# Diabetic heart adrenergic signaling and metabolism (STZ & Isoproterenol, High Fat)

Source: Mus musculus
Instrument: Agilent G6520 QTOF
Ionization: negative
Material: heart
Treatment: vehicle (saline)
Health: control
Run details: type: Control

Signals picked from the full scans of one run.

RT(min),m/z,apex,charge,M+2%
17.91,347.114,9.8e2,-,-
17.91,248.960,8.2e2,-,-
17.92,203.056,1.2e3,-,-
17.92,327.002,8.1e2,-,-
17.95,174.942,1.2e3,-,-
17.97,217.072,2.0e3,-,-
17.97,198.941,1.6e3,-,-
18.02,315.164,1.6e3,-,-
18.05,194.897,1.5e3,-,-
18.05,503.254,9.3e2,-,-
18.07,292.876,3.0e3,-,-
18.07,229.070,2.3e3,-,-
18.09,959.939,9.3e2,-,-
18.10,196.894,1.4e3,-,-
18.12,1112.947,1.0e3,-,-
18.15,461.249,1.6e3,-,-
18.17,447.042,1.2e3,-,-
18.17,390.235,8.8e2,-,-
18.17,274.866,8.3e2,-,-
18.17,274.038,8.1e2,-,-
18.19,325.007,1.3e3,-,-
18.19,274.871,8.2e2,3,-
18.20,210.919,2.5e3,-,-
18.20,214.902,2.2e3,-,-
18.20,116.947,1.3e3,-,-
18.22,252.041,4.1e3,-,-
18.24,463.248,9.5e2,1,-
18.25,253.036,3.6e3,-,-
18.25,287.897,1.5e3,-,-
18.25,463.249,9.9e2,1,-
18.25,581.342,9.9e2,-,-
18.25,293.877,8.0e2,-,-
18.27,288.894,3.9e3,-,-
18.27,231.085,1.4e3,-,-
18.29,196.892,1.5e3,-,-
18.34,319.066,2.2e3,-,-
18.34,281.030,8.6e2,-,-
18.34,435.264,8.1e2,-,-
18.35,245.099,1.9e3,-,-
18.37,243.086,8.0e2,-,-
18.39,461.249,1.9e3,-,-
18.39,320.064,9.7e2,-,-
18.39,959.939,8.9e2,-,-
18.40,329.013,2.1e3,-,-
18.40,320.059,1.0e3,-,-
18.40,391.135,9.6e2,-,-
18.42,233.911,3.8e3,-,-
18.44,234.909,3.0e3,-,-
18.44,245.101,2.2e3,-,-
18.45,364.872,1.5e3,-,-
18.45,262.990,7.8e2,-,-
18.47,263.098,9.8e2,-,-
18.49,272.868,9.9e2,-,-
18.49,177.024,9.2e2,-,-
18.50,194.900,1.6e3,-,-
18.50,268.887,1.1e3,-,-
18.50,390.230,7.9e2,-,-
18.54,345.087,1.1e3,-,-
18.55,377.118,1.3e3,-,-
18.55,366.869,8.8e2,-,-
18.57,407.261,2.9e3,-,-
18.57,245.094,1.4e3,-,-
18.57,309.086,1.4e3,-,-
18.59,243.103,1.5e3,-,-
18.59,156.934,1.1e3,-,-
18.59,268.888,1.1e3,-,-
18.60,189.042,8.7e2,-,-
18.60,312.889,8.6e2,-,-
18.62,174.943,1.2e3,-,-
18.65,188.045,3.3e3,-,-
18.65,233.061,1.6e3,-,-
18.65,173.946,1.2e3,-,-
18.67,71.008,1.9e3,-,-
18.67,1121.979,8.2e2,-,-
18.68,218.055,4.3e3,-,-
18.70,205.060,1.3e3,-,-
18.72,613.116,4.1e3,1,-
18.72,461.252,2.0e3,1,-
18.73,114.996,2.7e3,-,-
18.73,176.034,1.1e3,-,-
18.73,112.035,1.0e3,-,-
18.75,114.012,1.9e3,-,-
18.75,88.034,1.6e3,-,-
18.75,287.897,1.2e3,-,-
18.75,174.947,9.4e2,-,-
18.77,156.021,1.5e3,-,-
18.77,116.949,1.2e3,-,-
18.77,489.259,1.1e3,-,-
18.80,628.031,2.7e3,-,-
18.80,310.886,1.9e3,-,-
18.82,629.105,1.8e3,1,-
18.82,200.045,1.8e3,-,-
18.82,644.004,1.3e3,-,-
18.82,259.906,8.4e2,-,-
18.83,336.881,1.3e3,-,-
18.83,280.222,8.6e2,-,-
18.83,156.054,7.9e2,-,-
18.85,189.052,9.2e2,-,-
18.87,126.047,2.9e3,-,-
18.87,145.042,2.2e3,-,-
18.87,177.030,1.0e3,-,-
18.87,226.004,9.1e2,-,-
18.88,328.966,1.7e3,-,-
18.88,217.094,1.3e3,-,-
18.88,536.046,1.1e3,-,-
18.88,379.054,1.0e3,-,-
18.88,357.072,8.8e2,-,-
18.90,250.989,2.0e3,-,-
18.90,103.033,1.3e3,-,-
18.90,131.024,9.1e2,-,-
18.92,173.070,4.1e3,-,-
18.92,152.977,1.1e3,-,-
18.93,300.033,2.4e3,-,-
18.93,408.262,9.9e2,-,-
18.95,313.028,1.5e3,-,-
18.95,125.088,1.1e3,-,-
18.97,117.008,2.1e3,-,-
18.98,240.988,1.8e3,-,-
18.98,489.262,8.4e2,-,-
19.00,235.978,2.9e3,-,-
19.00,616.081,2.7e3,1,-
19.00,313.953,2.0e3,-,-
19.00,201.101,1.3e3,-,-
19.02,154.983,2.3e3,-,-
19.02,392.924,1.9e3,-,-
19.02,349.005,1.7e3,-,-
19.02,159.001,1.6e3,-,-
19.02,318.963,1.2e3,-,-
19.02,565.025,1.1e3,-,-
19.02,386.950,9.1e2,-,-
19.03,308.977,2.8e3,1,19
19.03,278.023,1.5e3,-,-
19.03,138.978,1.5e3,-,-
19.03,215.116,1.4e3,-,-
19.03,74.018,1.4e3,-,-
19.03,157.001,1.2e3,-,-
19.05,174.959,1.2e3,-,-
19.07,434.277,1.2e3,-,-
19.07,239.988,8.0e2,-,-
19.07,72.988,8.0e2,-,-
19.08,316.949,9.3e2,-,-
19.08,542.048,7.9e2,-,-
19.10,116.949,8.9e2,-,-
19.15,489.254,9.9e2,-,-
19.18,234.909,1.8e3,-,-
19.18,568.041,1.1e3,-,-
19.18,395.070,1.0e3,-,-
19.18,116.945,9.4e2,-,-
19.18,282.237,7.8e2,-,-
19.20,598.010,2.4e3,1,-
19.20,287.898,8.7e2,-,-
19.22,338.050,2.9e3,-,-
19.22,261.024,2.2e3,-,-
19.22,214.904,1.2e3,-,-
19.23,273.025,1.0e3,-,-
19.25,481.081,1.7e3,1,-
19.26,302.936,1.3e3,-,-
19.26,618.061,8.3e2,-,-
19.28,286.952,4.3e3,-,-
19.28,480.989,3.1e3,-,-
19.28,288.951,2.1e3,-,-
19.28,392.933,1.8e3,-,-
19.28,348.926,1.4e3,-,-
19.28,160.952,1.2e3,-,-
19.28,496.966,1.1e3,-,-
19.28,316.959,1.0e3,-,-
19.28,470.909,8.0e2,-,-
19.30,444.914,2.6e3,-,-
19.30,522.889,8.3e2,-,-
19.30,540.908,7.9e2,-,-
19.31,78.953,3.4e3,-,-
19.31,386.949,1.9e3,-,-
19.31,332.967,1.6e3,-,-
19.31,174.941,1.6e3,-,-
19.31,489.016,1.3e3,-,-
19.31,410.943,9.8e2,-,-
19.31,168.973,8.1e2,-,-
19.33,385.950,2.8e3,-,-
19.33,243.015,2.3e3,-,-
19.33,351.038,1.3e3,-,-
19.33,587.082,1.0e3,-,-
19.35,401.006,3.6e3,-,-
19.35,192.977,2.2e3,-,-
19.35,198.985,1.4e3,-,-
19.35,212.948,1.3e3,-,-
19.35,364.875,1.0e3,-,-
19.36,326.946,3.5e3,1,-
19.36,212.952,1.3e3,-,-
19.36,196.895,9.1e2,-,-
19.36,256.223,8.0e2,-,-
19.38,391.552,1.6e3,-,-
19.38,487.262,1.5e3,-,-
19.40,495.040,1.3e3,-,-
19.40,343.003,8.7e2,-,-
19.40,322.987,8.2e2,-,-
19.41,349.026,7.9e2,-,-
19.43,172.993,3.0e3,-,-
19.43,807.090,2.1e3,-,-
19.43,822.071,1.3e3,-,-
19.43,111.001,1.2e3,-,-
19.43,129.011,1.2e3,-,-
19.43,264.026,1.1e3,-,-
19.45,359.068,1.3e3,-,-
19.45,156.936,9.8e2,-,-
19.46,210.988,4.1e3,-,-
19.46,288.897,2.4e3,-,-
19.46,231.004,9.8e2,-,-
19.48,286.947,2.5e3,-,-
19.48,310.886,1.3e3,-,-
19.48,116.950,1.1e3,-,-
19.50,214.902,1.4e3,-,-
19.51,272.867,1.3e3,-,-
19.51,259.907,9.4e2,-,-
19.53,447.254,1.1e3,-,-
19.55,194.896,2.5e3,-,-
19.55,206.056,1.9e3,-,-
19.55,272.871,1.2e3,-,-
19.56,266.925,2.3e3,-,-
19.56,134.038,2.0e3,-,-
19.58,309.086,3.7e3,1,-
19.58,174.938,1.5e3,-,-
19.58,564.026,9.9e2,-,-
19.58,188.952,8.2e2,-,-
19.60,252.900,2.3e3,-,-
19.60,324.929,1.9e3,-,-
19.60,156.934,9.2e2,-,-
19.61,118.934,4.0e3,-,-
19.61,358.074,2.6e3,-,-
19.61,134.904,1.6e3,-,-
19.61,359.074,1.6e3,-,-
19.61,513.024,1.5e3,-,-
19.63,295.079,1.5e3,-,-
19.63,731.064,1.4e3,-,-
19.63,435.046,1.2e3,-,-
19.63,382.973,8.8e2,-,-
19.65,236.009,1.7e3,-,-
19.65,478.960,1.6e3,1,-
19.65,420.978,1.0e3,-,-
19.65,197.946,7.8e2,-,-
19.66,655.082,3.1e3,1,-
19.66,272.074,2.7e3,-,-
19.66,671.053,2.3e3,1,-
19.66,247.033,1.5e3,-,-
19.66,400.986,1.3e3,-,-
19.66,661.098,9.7e2,-,-
19.66,257.909,9.1e2,-,-
19.68,386.014,1.3e3,-,-
19.68,307.060,1.2e3,-,-
19.68,344.994,1.1e3,-,-
19.70,198.942,3.5e3,-,-
19.70,693.034,8.9e2,-,-
19.70,88.981,8.2e2,-,-
19.70,143.038,8.0e2,-,-
19.71,366.908,3.0e3,1,19
19.71,287.936,2.0e3,-,-
19.71,651.072,1.6e3,1,18
19.71,461.255,1.3e3,1,-
19.71,365.911,1.0e3,-,-
19.71,959.936,8.9e2,-,-
19.71,504.052,8.7e2,-,-
19.71,396.846,8.6e2,-,-
19.71,444.886,8.4e2,-,-
19.71,354.028,8.4e2,-,-
19.73,171.056,2.5e3,-,-
19.73,230.008,2.0e3,-,-
19.73,270.924,2.0e3,-,-
19.73,348.897,9.7e2,-,-
19.75,461.250,1.5e3,1,-
19.75,127.068,1.3e3,-,-
19.76,174.943,1.1e3,-,-
19.78,258.907,3.2e3,-,-
19.78,364.870,1.5e3,-,-
19.80,455.076,2.0e3,-,-
19.80,214.901,1.8e3,-,-
19.80,489.252,7.9e2,-,-
19.81,336.882,1.9e3,-,-
19.83,233.911,3.8e3,-,-
19.83,312.890,9.8e2,-,-
19.85,196.891,1.4e3,-,-
19.86,234.909,3.1e3,-,-
19.86,292.876,2.7e3,-,-
19.86,310.886,1.7e3,-,-
19.88,138.931,1.2e3,-,-
19.88,312.888,1.0e3,-,-
19.91,200.975,1.2e3,-,-
19.91,272.869,1.1e3,-,-
19.91,155.936,1.0e3,-,-
19.93,230.984,3.7e3,-,-
19.93,359.081,1.2e3,-,-
19.93,386.006,8.7e2,-,-
19.94,358.075,1.9e3,-,-
19.94,304.043,1.8e3,-,-
19.94,244.999,1.7e3,-,-
19.94,423.011,8.9e2,-,-
19.96,603.934,1.2e3,-,-
19.98,731.046,2.5e3,-,-
19.98,580.965,1.5e3,-,-
19.98,425.995,1.3e3,-,-
19.98,383.038,1.3e3,-,-
19.98,730.088,1.0e3,-,-
19.98,527.979,8.1e2,-,-
19.99,561.953,3.5e3,-,-
19.99,360.056,3.5e3,-,-
19.99,210.988,3.4e3,-,-
19.99,428.027,2.3e3,1,-
19.99,407.000,1.2e3,-,-
19.99,753.044,1.1e3,1,-
19.99,390.001,1.1e3,-,-
19.99,372.035,8.9e2,-,-
19.99,432.000,8.9e2,-,-
19.99,419.015,8.1e2,-,-
20.01,450.010,2.9e3,-,-
20.01,150.970,1.2e3,-,-
20.01,1062.122,9.3e2,1,-
20.03,419.968,2.2e3,-,-
20.03,639.927,1.1e3,1,-
20.03,445.963,9.9e2,-,-
20.03,657.940,9.8e2,-,-
20.03,737.048,9.1e2,1,-
20.03,513.023,8.3e2,-,-
20.04,502.989,3.9e3,-,-
20.04,517.006,1.3e3,-,-
20.04,562.950,1.2e3,-,-
20.04,421.967,1.1e3,-,-
20.04,192.977,1.0e3,-,-
20.04,732.051,9.3e2,-,-
20.04,487.260,9.2e2,-,-
20.06,576.048,2.2e3,-,-
20.06,581.956,1.2e3,-,-
20.06,439.031,1.1e3,-,-
20.06,509.973,1.1e3,1,-
20.06,704.125,1.0e3,-,-
20.06,272.866,1.0e3,-,-
20.08,604.042,1.2e3,-,-
20.08,487.974,9.7e2,-,-
20.08,516.025,9.5e2,-,-
20.09,558.040,3.4e3,1,-
20.09,481.966,2.3e3,-,-
20.09,588.048,1.4e3,1,-
20.09,485.966,1.3e3,-,-
20.09,604.047,1.1e3,-,-
20.11,563.962,3.6e3,1,-
20.11,459.029,2.2e3,-,-
20.11,585.946,1.0e3,-,-
20.13,114.925,3.0e3,-,-
20.13,459.979,2.1e3,1,-
20.14,505.233,9.0e2,-,-
20.18,1033.902,3.0e3,1,14
20.18,121.021,2.2e3,-,-
20.18,276.879,9.9e2,-,-
20.19,165.007,1.4e3,-,-
20.19,318.856,8.9e2,-,-
20.23,118.943,2.8e3,-,-
20.23,352.840,1.7e3,-,-
20.23,280.895,1.1e3,-,-
20.23,354.837,8.7e2,-,-
20.23,278.846,8.2e2,-,-
20.24,194.933,4.2e3,-,-
20.24,330.868,2.2e3,-,-
20.26,232.893,4.2e3,-,-
20.26,356.834,3.6e3,-,-
20.26,454.802,1.4e3,-,-
20.26,318.860,1.1e3,-,-
20.26,175.938,9.3e2,-,-
20.28,394.827,2.2e3,-,-
20.28,283.249,1.5e3,1,-
20.28,505.239,9.6e2,-,-
20.28,175.935,9.3e2,-,-
20.28,326.970,7.9e2,-,-
20.29,156.925,2.5e3,-,-
20.29,358.864,1.0e3,-,-
20.29,414.827,1.0e3,-,-
20.29,452.796,8.6e2,-,-
20.31,238.889,1.5e3,-,-
20.31,214.880,1.4e3,-,-
20.31,158.922,1.2e3,-,-
20.31,514.757,9.4e2,-,-
20.31,237.888,9.0e2,-,-
20.33,96.962,2.9e3,-,-
20.33,1017.931,2.1e3,1,-
20.33,276.875,1.5e3,-,-
20.33,158.918,1.5e3,-,-
20.33,376.824,1.3e3,-,-
20.33,220.888,1.1e3,-,-
20.34,232.897,3.5e3,-,-
20.34,436.798,2.2e3,-,-
20.34,178.873,1.6e3,-,-
20.34,340.860,9.9e2,-,-
20.34,291.017,9.3e2,-,-
20.34,512.771,7.8e2,-,-
20.36,336.870,3.2e3,-,-
20.36,291.067,8.9e2,-,-
20.38,298.853,1.1e3,-,-
20.39,434.802,2.5e3,-,-
20.39,360.857,9.2e2,-,-
20.41,256.888,1.0e3,-,-
20.44,514.760,9.3e2,-,-
20.44,297.854,9.3e2,-,-
20.44,512.764,8.3e2,-,-
20.46,452.803,8.3e2,-,-
